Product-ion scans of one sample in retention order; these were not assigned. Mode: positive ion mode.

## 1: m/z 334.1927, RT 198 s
strong (>30%): 136.073 147.111 239.114 251.103
medium (5-30%): 70.059 84.076 86.092 104.049 110.066 119.046 120.077 129.099 130.083 132.098 137.075 146.057 156.075 169.130 195.086 206.079 211.118 216.062 217.136 221.101 222.083 240.112 278.152 322.152

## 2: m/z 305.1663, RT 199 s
strong (>30%): 84.075 86.091 129.099 173.126
medium (5-30%): 70.061 120.077 128.106 130.102 139.085 184.107 209.091 226.116 227.102 244.129 295.185
weak (<5%): 60.040 85.075 101.102 110.067 111.086 156.107 157.096 167.085 174.130 277.159 294.176

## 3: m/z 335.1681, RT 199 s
strong (>30%): 130.084 136.073 169.131 251.103
medium (5-30%): 70.060 84.075 86.091 88.035 107.045 110.067 119.044 124.108 129.098 146.056 147.109 156.077 166.060 188.070 195.087 206.080 217.134 221.100 239.115 252.104 260.146 278.152 279.155 322.154

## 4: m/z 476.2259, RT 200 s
strong (>30%): 86.092 201.122
medium (5-30%): 84.039 84.076 88.034 102.051 110.067 120.076 129.098 130.083 141.064 141.098 147.110 156.100 159.074 181.061 184.095 187.071 199.070 202.125 217.081 226.080 234.127 244.093 245.080 261.126 294.182 408.230

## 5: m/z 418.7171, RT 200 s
strong (>30%): 86.092 187.143
medium (5-30%): 70.059 74.055 101.067 110.065 112.083 115.083 120.076 127.049 129.098 142.120 143.117 155.043 158.086 172.070 175.113 188.145 201.125 215.127 244.091 244.127 251.114 263.131 269.126 301.114 305.162 322.189

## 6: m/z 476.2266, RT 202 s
strong (>30%): 86.092 201.122
medium (5-30%): 70.060 84.041 84.076 102.050 110.063 120.078 129.099 141.100 147.110 156.100 157.098 157.133 159.076 181.061 183.109 185.094 185.128 187.069 199.069 202.124 215.139 217.082 226.122 227.065 245.074 294.188

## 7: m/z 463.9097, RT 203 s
strong (>30%): 70.059 110.067 215.138
medium (5-30%): 72.075 84.040 86.092 87.050 102.051 111.070 112.083 136.074 157.059 185.102 187.107 197.128 199.104 201.122 216.141 221.104 227.101 249.099 253.165 267.107 270.191 356.147 378.142 396.150 454.240

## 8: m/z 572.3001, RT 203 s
strong (>30%): 70.059 84.076 129.099 203.101 216.133 230.111 231.096 240.133 313.188 442.230
medium (5-30%): 74.055 86.091 119.078 132.097 140.066 183.147 185.090 195.075 213.087 226.118 233.147 258.143 332.143 341.158 359.157 424.224 490.292 543.275

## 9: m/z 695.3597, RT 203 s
strong (>30%): 110.068 215.137 695.367
medium (5-30%): 70.059 84.040 101.067 111.069 115.082 127.082 129.100 155.078 169.095 181.058 199.068 216.139 230.111 244.092 266.107 283.141 306.679 334.190 352.200 400.124 497.251 513.281 588.796 646.342 683.382

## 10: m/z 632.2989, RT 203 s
strong (>30%): 70.060 172.058 203.100 266.112 363.165
medium (5-30%): 84.038 101.065 102.050 110.067 116.069 129.099 183.146 186.087 212.101 215.137 216.097 217.116 231.095 240.097 241.083 259.091 260.134 267.119 301.104 335.167 401.178 430.146 448.259

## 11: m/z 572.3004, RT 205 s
strong (>30%): 70.060 84.077 86.091 129.099 185.089 203.101 216.133 231.096 313.186 442.230
medium (5-30%): 102.052 119.076 132.099 140.068 157.096 183.146 202.118 204.101 230.113 233.149 240.133 258.145 345.171 355.165 359.158 424.213 490.289 543.279

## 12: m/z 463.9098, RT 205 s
strong (>30%): 70.059 86.092 110.067 136.073 215.139
medium (5-30%): 102.052 112.084 115.083 120.078 129.100 155.079 199.104 200.104 201.120 221.100 222.093 227.102 229.118 235.123 239.113 249.099 253.162 254.164 257.142 267.113 277.117 356.145 454.244

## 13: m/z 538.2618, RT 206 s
strong (>30%): 110.066 120.077 177.098 235.109
medium (5-30%): 70.060 72.075 84.038 84.076 86.090 101.066 102.052 127.085 129.099 136.075 157.094 173.128 175.087 178.103 185.093 187.104 190.092 205.100 236.109 253.112 279.135 425.250 442.274 513.316

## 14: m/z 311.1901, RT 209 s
strong (>30%): 86.091 110.067 157.132 166.059 235.118
medium (5-30%): 70.060 111.070 136.082 138.064 162.101 164.079 181.107 207.122 209.102 236.121 304.175 306.154
weak (<5%): 83.055 84.076 95.054 120.076 132.099 158.136 182.106 210.105 219.087 227.113 287.153

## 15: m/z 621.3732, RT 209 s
strong (>30%): 166.059 235.118 288.083 340.198 437.252 540.006
medium (5-30%): 70.060 86.090 102.050 110.068 129.100 136.075 201.125 207.120 209.103 213.084 217.118 233.095 259.093 289.102 306.163 350.180 370.127 391.248 419.239 477.988 541.010 621.379

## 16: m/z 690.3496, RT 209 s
strong (>30%): 185.127 251.104 268.129 435.193
medium (5-30%): 70.060 141.098 150.055 157.096 157.132 167.080 169.096 185.091 186.130 189.084 190.052 233.094 238.156 256.164 286.140 302.118 320.127 338.141 339.170 417.178 436.194 437.191 506.227 507.231

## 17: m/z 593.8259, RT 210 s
strong (>30%): 72.075 84.040 84.076 86.092 101.065 102.050 118.083 129.099 183.111 229.118 230.116 483.332
medium (5-30%): 172.072 184.113 197.162 214.193 229.093 241.083 242.151 299.176 342.254 355.232 356.193 370.245 397.732 406.737 407.238 455.332

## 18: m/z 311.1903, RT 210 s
strong (>30%): 86.092 110.067 157.129 166.058 235.119
medium (5-30%): 70.059 72.076 84.076 95.057 120.078 129.100 136.073 138.065 162.100 181.104 207.125 209.103 219.085 236.121 306.154
weak (<5%): 93.040 127.085 157.098 164.068 185.129 208.137 227.110 237.097

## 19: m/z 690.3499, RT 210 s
strong (>30%): 251.103 435.190
medium (5-30%): 70.060 86.092 110.069 150.057 157.096 157.131 161.089 167.077 169.096 185.090 185.126 189.084 233.095 252.105 256.126 256.165 268.128 269.133 286.139 302.115 338.137 399.165 417.181 436.192 506.225 507.238

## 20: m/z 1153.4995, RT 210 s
strong (>30%): 1153.500
medium (5-30%): 213.158 277.118 294.144 415.223 423.192 432.136 519.170 574.209 626.271 630.194 644.289 648.217 682.265 731.319 739.285 776.254 842.362 854.316 860.366 861.369 941.346 942.359 970.408 988.420 989.425 1135.483 1136.480

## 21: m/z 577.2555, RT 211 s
strong (>30%): 86.091 120.078 166.085 185.163 201.123 203.101 231.110 276.133 277.119
medium (5-30%): 84.040 101.067 102.051 129.099 171.075 175.069 203.066 213.160 215.141 217.081 230.079 240.134 260.091 278.125 299.100 317.108 345.107 414.125 432.130

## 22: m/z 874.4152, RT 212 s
strong (>30%): 401.203
medium (5-30%): 86.091 213.086 284.126 285.128 286.139 304.147 314.137 343.122 355.159 383.195 402.206 456.210 502.254
weak (<5%): 185.089 214.087 229.080 302.133 326.099 385.172 403.209 411.175 438.194 474.222 535.245 553.259 757.330 874.416

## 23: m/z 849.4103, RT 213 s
strong (>30%): 110.067 348.167 502.252 849.411
medium (5-30%): 70.060 185.093 189.122 213.086 217.078 235.117 274.100 290.174 314.136 320.171 321.171 349.169 371.154 389.169 405.197 484.244 485.246 503.253 560.246 561.254 639.310 661.297 718.321 831.399

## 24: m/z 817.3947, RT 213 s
strong (>30%): 213.086 284.123 401.205 403.184
medium (5-30%): 129.096 185.090 187.074 199.107 201.121 227.104 229.118 285.129 298.140 302.132 314.138 316.153 383.195 385.172 399.154 399.190 402.209 404.187 502.252 516.260 553.270 817.385
weak (<5%): 171.077 230.117

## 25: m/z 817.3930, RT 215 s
strong (>30%): 201.120 213.086 284.126 298.139 401.205
medium (5-30%): 70.059 171.077 185.093 187.072 204.088 229.119 230.112 255.112 302.134 304.149 314.133 316.148 381.172 383.191 399.187 400.184 402.206 403.176 502.251 544.271 813.389 814.380 815.410

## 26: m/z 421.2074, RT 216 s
strong (>30%): 120.077 129.099 136.073
medium (5-30%): 70.060 84.076 86.092 102.050 104.052 110.067 124.085 127.082 130.103 137.077 141.098 155.080 166.086 169.097 186.122 187.141 215.140 225.102 267.113 269.123 284.123 285.132 299.152 300.169 397.208

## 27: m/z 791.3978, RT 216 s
strong (>30%): 173.090 286.176 435.191
medium (5-30%): 86.091 185.092 233.093 251.107 268.129 286.140 338.137 357.213 399.178 417.178 436.195 506.230 507.227 791.398
weak (<5%): 136.073 141.099 145.093 167.080 185.130 189.084 269.126 287.176 339.202 357.181 437.189

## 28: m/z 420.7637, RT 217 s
strong (>30%): 70.059 84.076 86.092 129.099 284.125
medium (5-30%): 72.076 102.048 110.068 120.076 130.082 132.100 136.074 143.115 147.110 155.080 187.068 187.102 188.069 199.177 215.137 218.148 256.128 285.127 300.156 307.681 331.234 369.217 397.212

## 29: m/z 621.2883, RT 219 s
strong (>30%): 86.092 120.077 129.100 136.070 217.080 226.155 237.123 245.077 286.140 328.114 346.126 355.198 477.992 540.003
medium (5-30%): 72.076 84.076 133.057 197.126 199.068 201.122 240.135 246.078 265.119 300.114 463.186 474.275 502.264 617.283

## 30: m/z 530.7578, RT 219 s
strong (>30%): 70.059 86.092 110.067 120.078
medium (5-30%): 72.075 84.040 101.068 103.049 111.071 118.081 121.081 129.098 173.093 183.115 186.124 189.123 195.091 212.109 215.136 225.095 226.119 235.108 251.113 263.103 264.108 268.142 282.124 286.150

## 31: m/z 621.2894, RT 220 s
strong (>30%): 86.091 102.050 120.077 129.099 136.070 181.058 199.071 215.136 217.081 226.155 229.118 245.074 272.161 328.108 346.129 355.206 413.978 455.990 540.000 558.014
medium (5-30%): 110.068 155.076 238.126 249.109 278.149 331.956 343.139 436.216

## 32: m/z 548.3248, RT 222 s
strong (>30%): 86.092 199.179 231.096 244.164 325.187
medium (5-30%): 70.060 84.075 129.099 141.098 147.110 169.094 183.147 197.128 200.180 203.100 211.145 213.087 227.172 245.167 296.160 302.134 313.188 326.187 341.181 358.208 396.227 397.218 471.293

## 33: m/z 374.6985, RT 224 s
strong (>30%): 70.060 120.077 129.099 217.079 229.154
medium (5-30%): 84.039 84.076 86.091 88.034 98.019 102.050 110.069 130.064 130.101 136.037 139.045 154.047 157.058 172.060 181.059 186.093 199.069 230.156 231.110 245.073 254.146 311.097 357.247

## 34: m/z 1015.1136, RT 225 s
strong (>30%): 274.092
medium (5-30%): 126.050 129.098 138.050 167.032 168.063 179.032 186.074 196.061 197.040 204.087 215.139 226.154 232.081 256.080 275.096 292.103 366.134 541.341 753.418 754.417 819.894 820.398 921.445
weak (<5%): 70.059 201.118 215.049 230.121

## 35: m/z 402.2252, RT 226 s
strong (>30%): 86.091 173.127 185.100 237.133 254.161
medium (5-30%): 70.059 71.065 97.071 110.069 113.068 115.082 120.077 128.105 174.131 194.129 195.109 201.126 203.099 209.139 217.130 245.128 255.166 259.156 332.166 350.172 356.206 373.236 384.204

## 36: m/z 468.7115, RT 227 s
strong (>30%): 84.076 129.099 130.062 132.078 159.089 170.057
medium (5-30%): 86.092 104.047 110.065 120.076 142.062 143.068 144.079 147.110 160.093 171.062 185.056 190.065 202.086 203.068 219.081 231.061 240.134 260.197 285.087
weak (<5%): 102.051 136.073 241.139

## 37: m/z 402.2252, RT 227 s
strong (>30%): 86.091 173.127 185.101 254.160
medium (5-30%): 70.060 110.068 112.082 113.068 115.083 120.078 128.101 174.131 194.127 195.111 203.102 209.135 237.135 259.155 302.169 373.237
weak (<5%): 84.075 141.100 201.120 255.165 287.154 350.174 374.242 384.204

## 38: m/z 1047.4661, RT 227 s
strong (>30%): 675.303 1047.462
medium (5-30%): 129.100 213.085 226.117 244.127 274.094 344.129 373.169 415.169 470.221 544.210 585.250 640.294 641.291 675.361 677.301 716.286 717.306 787.327 916.378 917.380

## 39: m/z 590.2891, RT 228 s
strong (>30%): 136.072 182.079 239.111 322.150
medium (5-30%): 70.060 84.040 102.053 110.067 137.076 165.053 166.056 173.126 183.148 193.098 195.086 201.122 265.116 293.112 296.134 323.157 340.162 341.165 348.166 395.205 421.222 439.231 440.238 536.285

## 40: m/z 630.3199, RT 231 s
strong (>30%): 136.073
medium (5-30%): 84.075 86.092 91.049 101.067 115.081 120.079 127.083 129.098 137.076 155.078 187.107 217.081 226.118 226.154 245.076 253.094 265.120 281.148 283.136 288.083 293.115 346.121 355.198 368.123 412.223 434.735 584.276

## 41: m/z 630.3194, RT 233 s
strong (>30%): 86.091 228.134 287.172 297.157 315.167 400.253 428.251
medium (5-30%): 120.076 129.101 136.073 171.113 173.127 199.178 202.077 203.138 227.175 240.136 258.144 269.163 270.145 296.191 298.159 316.170 382.249 383.230 401.263 410.241 429.250

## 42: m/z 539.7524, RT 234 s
strong (>30%): 188.068 235.117 345.168
medium (5-30%): 70.060 84.039 86.093 101.066 110.067 120.077 136.071 146.047 159.090 183.150 189.072 198.123 205.097 226.117 236.123 346.161 355.163 363.174 372.186 386.167 474.208 475.216 492.221 509.245 536.214

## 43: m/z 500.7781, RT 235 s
strong (>30%): 86.092 129.099 159.089 173.127 215.137
medium (5-30%): 70.061 84.076 87.053 120.079 128.103 132.079 157.091 160.094 167.078 170.059 174.129 185.088 216.143 229.152 254.116 258.145 272.126 298.157 300.174 302.171 315.183 355.202 486.257

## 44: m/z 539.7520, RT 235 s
strong (>30%): 84.040 86.091 110.068 136.073 188.070 235.119 345.167
medium (5-30%): 70.058 101.066 115.083 120.076 129.099 146.055 159.089 183.150 187.143 198.121 205.094 226.118 234.138 346.171 355.161 363.183 372.186 474.203 483.224 491.234 492.225

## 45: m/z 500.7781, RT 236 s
strong (>30%): 86.092 159.089 173.126 215.138
medium (5-30%): 70.060 84.077 115.084 120.076 129.098 131.077 132.078 160.092 167.078 170.056 171.114 174.133 185.091 197.125 212.099 216.140 254.112 258.147 272.124 298.156 302.174 313.187 315.180 486.254

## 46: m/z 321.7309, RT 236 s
strong (>30%): 86.092 130.083 143.115 147.110 199.179
medium (5-30%): 72.074 84.076 110.066 120.078 129.100 185.163 186.162 200.173 225.095 227.175 228.169 246.178 247.188

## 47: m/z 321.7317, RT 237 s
strong (>30%): 86.092 143.115 199.178
medium (5-30%): 72.075 84.076 87.096 110.066 129.098 130.083 147.110 185.166 225.097 227.172 246.179
weak (<5%): 116.065 138.069 166.059 180.073 200.188

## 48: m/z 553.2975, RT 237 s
strong (>30%): 201.122
medium (5-30%): 70.061 72.076 86.092 110.067 113.067 115.082 120.076 129.099 166.084 202.123 229.118 289.116 297.154 306.145 325.150
weak (<5%): 102.052 136.070 147.109 183.113 187.106 228.134 229.154 254.154 260.140 298.159 307.147 496.358

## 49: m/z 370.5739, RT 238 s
strong (>30%): 70.060 86.092 129.098 155.078 157.106 225.169 242.196 270.193 284.123 355.281
medium (5-30%): 84.076 112.083 127.083 130.083 147.112 159.075 183.148 187.068 215.137 218.146 243.197 253.166 256.128 269.209 271.197 285.126 300.154 356.287

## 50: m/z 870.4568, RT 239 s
strong (>30%): 287.137 398.168 497.237 628.329
medium (5-30%): 185.088 186.088 213.085 243.133 269.124 270.109 285.157 370.170 380.159 399.164 400.187 415.195 469.245 480.212 494.225 498.243 512.256 610.320 611.311 612.306 622.282 629.331 640.298 739.357

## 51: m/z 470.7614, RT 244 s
strong (>30%): 120.077
medium (5-30%): 70.060 84.076 86.091 103.050 121.081 129.097 147.110 171.111 181.096 199.107 207.112 230.148 233.165 248.157 282.147 349.208 446.262
weak (<5%): 130.083 214.099 261.158 359.194 428.248 447.266

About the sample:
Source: Homo sapiens
Instrument: maXis
Clinical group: cystic fibrosis
Extract: ethyl acetate and methanol
Material: sputum
Method: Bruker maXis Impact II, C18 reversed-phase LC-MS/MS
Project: Longitudinal CF Sputum Samples
Accession: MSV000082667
